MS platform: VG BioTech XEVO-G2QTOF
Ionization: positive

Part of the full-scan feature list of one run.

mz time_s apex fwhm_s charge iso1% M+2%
163.037 165 8.5e1 6 - - -
325.064 165 6.0e1 4 - - -
163.037 185 8.4e2 3 1 20 -
560.118 185 1.0e2 3 - - -
763.132 185 1.7e2 5 - - -
559.608 185 1.4e2 5 - - -
409.029 185 1.1e2 4 - - -
409.012 186 8.9e1 2 - - -
163.039 206 7.6e2 2 - - -
916.248 227 5.0e2 3 - - -
787.198 227 7.8e1 3 - - -
648.212 270 2.8e2 4 - - -
650.219 271 3.7e1 4 - - -
608.150 300 1.8e2 6 - - -
467.169 301 1.9e1 5 - - -
509.178 301 4.4e2 5 - - -
527.196 301 2.3e2 3 - - -
449.153 301 2.2e1 4 - - -
527.181 302 1.7e2 4 - - -
607.156 303 6.2e2 5 1 26 20
625.163 303 8.1e1 5 - - -
491.172 303 2.3e2 3 - - -
510.191 304 1.1e2 5 - - -
528.211 304 3.3e1 4 - - -
467.169 304 1.9e1 5 - - -
511.197 319 2.0e2 3 - - -
494.191 322 4.3e1 6 - - -
510.186 323 2.1e2 1 - - -
509.170 326 1.4e2 6 - - -
527.197 328 1.9e2 5 1 46 -
529.208 349 1.1e3 5 1 26 -
1139.392 349 1.8e2 5 - - -
484.199 350 3.5e2 5 - - -
1040.385 351 1.8e2 4 - - -
465.186 351 1.0e2 4 - - -
511.196 354 2.2e2 3 - - -
495.187 396 5.5e1 3 - - -
159.084 396 2.3e1 2 - - -
510.182 396 1.5e2 2 - - -
495.200 396 1.1e2 5 - - -
